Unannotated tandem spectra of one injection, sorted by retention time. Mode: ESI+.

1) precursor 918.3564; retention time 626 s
[611.9319,52]; [612.8879,347]; [613.8937,1000]; [614.9020,355]; [615.5233,44]; [615.8979,67]; [915.4279,47]; [918.3561,943]

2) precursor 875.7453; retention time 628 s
[263.2370,80]; [265.2525,41]; [313.2742,39]; [575.5036,715]; [576.5070,939]; [577.5187,612]; [578.5218,800]; [601.5197,692]; [602.5233,1000]; [603.5378,178]; [604.5377,364]; [840.7549,78]; [858.7654,472]; [872.9973,71]

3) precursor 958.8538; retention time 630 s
[59.0619,22]; [102.1275,111]; [958.8668,1000]

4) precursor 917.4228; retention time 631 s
[611.8820,228]; [612.8865,1000]; [613.8930,795]; [614.8976,150]; [914.4164,33]

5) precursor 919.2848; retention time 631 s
[612.8889,79]; [613.8937,718]; [614.8973,1000]; [615.9023,123]

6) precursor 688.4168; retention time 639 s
[369.3508,1000]; [415.2333,31]; [671.4330,31]; [671.5903,31]

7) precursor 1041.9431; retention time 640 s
[369.3530,311]; [671.5905,21]; [673.5926,74]; [737.6940,16]; [883.7869,15]; [907.7706,14]; [1041.9426,1000]

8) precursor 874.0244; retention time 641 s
[574.4888,478]; [575.4983,874]; [575.5402,170]; [576.5162,1000]; [577.5096,109]; [577.5301,261]; [599.5071,266]; [600.4953,211]; [601.5095,369]; [602.5156,373]; [603.5494,311]; [786.5973,391]; [838.7609,117]; [856.7573,330]

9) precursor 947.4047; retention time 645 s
[88.1126,21]; [602.5019,14]; [610.8760,43]; [611.8805,54]; [612.8831,25]; [612.9059,20]; [642.9049,20]; [642.9348,88]; [643.9364,80]; [643.9650,14]; [644.9203,25]; [644.9506,61]; [933.8062,38]; [947.3914,1000]

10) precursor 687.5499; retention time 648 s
[149.0219,61]; [150.0243,14]; [167.0339,16]; [205.0871,17]; [206.0892,9]; [261.1443,5]; [279.1578,70]; [280.1620,38]; [391.2852,106]; [392.2880,176]; [409.3198,7]; [685.3706,6]; [687.5482,1000]

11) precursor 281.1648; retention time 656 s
[121.0284,34]; [122.0301,35]; [123.0330,39]; [149.0225,534]; [150.0257,875]; [151.0278,1000]; [205.0846,45]; [206.0898,87]; [207.0915,191]; [281.1649,262]

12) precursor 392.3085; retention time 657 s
[71.0868,39]; [149.0227,1000]; [150.0260,528]; [167.0332,128]; [168.0366,64]; [279.1587,62]; [280.1621,93]

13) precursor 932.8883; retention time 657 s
[602.5253,250]; [603.5319,384]; [604.5399,315]; [605.5450,392]; [607.5645,99]; [631.5644,283]; [632.5701,643]; [633.5714,1000]; [634.5852,255]; [635.5914,292]; [659.5951,106]; [872.7821,385]; [873.7884,118]; [915.8316,204]

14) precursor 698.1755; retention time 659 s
[521.1404,117]; [594.1719,156]; [638.1616,1000]; [656.1771,127]; [698.1833,603]

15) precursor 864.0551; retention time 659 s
[562.5287,44]; [563.5438,465]; [564.5476,1000]; [565.5536,97]; [566.5624,207]; [576.5060,41]; [578.5181,39]; [589.5575,100]; [590.5617,268]; [591.5750,61]; [592.5773,111]; [603.5356,52]; [604.5385,122]; [846.8078,228]

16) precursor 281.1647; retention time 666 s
[121.0272,34]; [149.0222,580]; [150.0258,779]; [151.0276,1000]; [205.0865,35]; [206.0891,68]; [207.0917,175]; [281.1660,221]

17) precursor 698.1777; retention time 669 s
[521.1398,126]; [594.1731,169]; [638.1595,1000]; [656.1678,118]; [698.1811,691]

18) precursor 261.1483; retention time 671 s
[98.9737,1000]; [99.9817,595]; [122.1028,239]; [140.0022,705]; [156.9739,611]; [159.0007,273]; [159.0301,68]; [160.0025,342]; [163.1438,138]; [201.0039,230]; [201.0544,307]; [202.0869,308]; [226.1482,326]; [244.1202,85]

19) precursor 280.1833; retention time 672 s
[121.0284,49]; [122.0318,39]; [149.0229,1000]; [150.0262,997]; [205.0862,66]; [206.0891,160]

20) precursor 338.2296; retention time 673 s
[59.0629,583]; [60.0669,107]; [60.0831,294]; [69.0719,69]; [88.1137,95]; [149.0252,166]; [195.0022,52]; [256.2599,36]; [279.1531,75]; [280.0984,50]; [321.1950,108]; [321.2723,128]; [321.3192,65]; [338.2262,1000]

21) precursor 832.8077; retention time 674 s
[533.5302,65]; [535.5469,369]; [559.5470,280]; [561.5627,107]; [649.5352,18]; [773.5218,17]; [815.7926,12]; [832.8135,1000]

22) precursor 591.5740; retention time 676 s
[88.1110,11]; [102.1341,12]; [134.0850,13]; [177.1137,19]; [313.1761,25]; [313.1837,15]; [336.2675,10]; [574.4029,48]; [591.5755,1000]

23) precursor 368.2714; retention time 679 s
[88.1119,1000]; [89.1148,539]; [90.1181,76]; [199.9678,43]; [323.3179,40]; [368.2690,673]

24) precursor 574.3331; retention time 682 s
[149.0222,419]; [205.0846,380]; [279.1587,1000]; [296.1877,48]

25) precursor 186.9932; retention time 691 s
[88.0208,45]; [104.9910,1000]; [123.0787,56]; [127.1173,41]; [127.9540,84]; [145.0962,62]; [169.0828,49]; [169.9656,119]; [186.9926,493]

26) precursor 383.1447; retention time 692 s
[301.1419,1000]; [383.1491,123]

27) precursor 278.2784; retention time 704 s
[121.0276,43]; [149.0228,1000]; [158.0112,37]; [205.0848,166]

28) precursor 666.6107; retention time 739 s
[369.3531,1000]

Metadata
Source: Mus musculus
This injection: material: plasma; time: 24 weeks of age; treatment: high-fat diet plus streptozotocin, diet reversed to control; strain: C57BL/6
Study: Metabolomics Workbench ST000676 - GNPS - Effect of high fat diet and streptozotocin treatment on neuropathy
